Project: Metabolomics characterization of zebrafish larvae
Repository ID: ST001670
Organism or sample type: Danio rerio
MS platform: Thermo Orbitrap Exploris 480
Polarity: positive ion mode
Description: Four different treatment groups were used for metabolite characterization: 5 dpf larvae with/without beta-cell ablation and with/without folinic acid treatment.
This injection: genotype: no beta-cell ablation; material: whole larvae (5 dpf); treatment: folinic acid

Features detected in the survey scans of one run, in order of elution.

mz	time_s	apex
125.071	92	6.9e4
246.206	93	5.9e5
268.104	93	2.3e5
252.109	93	1.4e5
746.570	93	1.3e5
778.569	93	1.3e5
866.620	93	7.9e4
810.598	93	7.3e4
85.076	102	7.1e5
103.087	102	8.0e4
98.071	103	4.4e5
242.981	105	2.1e5
302.128	106	9.9e4
289.133	106	7.8e4
315.123	106	7.7e4
220.999	107	1.2e5
668.099	107	1.1e5
663.144	108	6.2e5
238.026	108	2.5e5
448.107	108	1.9e5
878.180	108	1.3e5
141.042	108	8.9e4
85.076	110	4.7e5
98.071	110	2.1e5
365.037	111	5.6e5
182.081	111	1.8e5
416.267	111	1.8e5
336.311	111	1.1e5
301.118	111	1.0e5
319.284	111	9.7e4
516.209	111	9.6e4
344.226	111	9.5e4
330.210	111	8.8e4
428.364	111	7.1e4
318.054	112	2.7e5
153.048	112	1.9e5
250.032	112	1.7e5
233.005	112	1.4e5
460.294	113	2.0e5
341.178	113	1.9e5
504.321	113	1.5e5
307.039	113	1.1e5
380.337	113	8.3e4
430.380	113	7.2e5
429.373	113	6.0e5
287.096	113	5.4e5
294.043	113	2.3e5
344.189	113	2.1e5
327.163	113	2.0e5
285.081	113	1.9e5
309.054	113	1.1e5
468.390	113	1.1e5
424.364	113	1.0e5
488.325	113	7.9e4
453.278	114	4.8e5
860.571	114	1.4e5
458.234	114	1.0e5
414.268	115	6.8e5
85.076	115	6.1e5
438.266	115	7.4e4
432.218	115	7.3e4
427.263	115	3.0e5
364.252	115	2.4e5
511.345	115	2.0e5
528.372	115	1.9e5
388.252	115	1.5e5
380.189	115	1.2e5
420.314	115	1.1e5
431.294	115	7.0e4
360.221	116	3.4e5
362.236	116	2.9e5
358.205	116	2.6e5
350.236	116	2.5e5
382.205	116	1.8e5
384.220	116	1.7e5
390.268	116	1.1e5
526.320	116	8.4e4
386.236	116	7.2e4
346.205	117	5.2e5
82.053	117	5.0e5
336.221	117	4.8e5
348.221	117	3.3e5
394.168	117	9.7e4
420.278	117	9.6e4
373.215	117	9.1e4
378.172	117	8.9e4
325.201	117	8.4e4
124.087	118	3.3e5
98.071	118	3.1e5
332.189	118	7.2e5
322.205	118	5.4e5
224.092	118	3.2e5
434.236	118	2.0e5
406.262	118	1.7e5
368.153	118	7.7e4
385.274	119	6.8e5
330.173	119	6.5e5
788.574	119	2.0e5
318.173	119	1.9e5
460.237	119	1.8e5
392.247	119	1.5e5
412.252	119	1.5e5
328.157	119	1.4e5
348.111	119	1.2e5
271.119	119	1.1e5
867.518	119	9.0e4
849.506	119	8.2e4
342.137	119	7.9e4
454.262	119	7.2e4
308.189	120	6.0e5
306.173	120	5.2e5
351.076	120	4.4e5
456.242	120	3.0e5
454.226	120	2.1e5
426.231	120	2.1e5
304.158	120	1.8e5
492.312	120	1.6e5
814.587	120	1.3e5
428.247	120	9.1e4
344.153	120	8.8e4
380.116	120	7.3e4
378.231	120	2.5e5
408.221	120	2.4e5
400.215	120	1.1e5
358.186	120	1.1e5
363.159	120	8.5e4
454.389	121	1.0e5
294.173	122	3.3e5
292.158	122	2.5e5
364.215	122	2.1e5
165.091	122	1.7e5
381.170	122	1.4e5
401.342	122	1.1e5
424.215	122	8.5e4
462.174	123	2.1e5
302.142	123	1.8e5
318.137	123	1.6e5
316.121	123	1.3e5
376.252	123	1.3e5
428.210	123	1.1e5
398.198	123	7.8e4
376.216	123	2.1e5
380.247	123	1.6e5
290.142	123	8.3e4
394.262	123	8.2e4
278.142	124	4.0e5
172.072	124	4.0e5
466.176	124	3.6e5
449.149	124	2.1e5
330.246	124	1.6e5
274.011	124	1.3e5
314.106	124	1.1e5
266.026	124	8.6e4
788.667	124	8.0e4
249.000	125	3.3e5
446.179	125	8.5e4
276.126	125	5.1e5
436.379	125	4.9e5
280.158	125	3.4e5
383.331	125	1.9e5
376.143	125	1.4e5
304.121	125	1.4e5
470.257	125	1.1e5
169.043	125	8.4e4
402.158	126	3.1e5
346.168	126	3.1e5
388.143	126	3.0e5
374.200	126	2.4e5
348.184	126	2.3e5
264.127	126	2.3e5
548.325	126	2.0e5
444.242	126	1.8e5
354.173	126	1.8e5
362.200	126	1.5e5
374.127	126	1.5e5
103.087	126	1.5e5
253.086	126	1.4e5
266.142	126	1.3e5
372.184	126	1.1e5
99.055	126	8.4e4
415.321	126	8.4e4
458.221	126	7.4e4
393.170	126	7.4e4
274.111	126	7.3e4
140.082	126	7.0e4
225.091	126	6.9e4
430.262	126	6.8e4
451.165	127	4.3e5
476.231	127	2.2e5
366.231	127	1.6e5
468.192	127	1.1e5
466.120	127	8.1e4
334.169	127	1.1e5
322.168	129	3.4e5
352.215	129	2.2e5
330.137	129	1.6e5
274.184	129	6.9e4
252.126	130	1.4e5
353.269	130	7.6e4
350.200	130	4.4e5
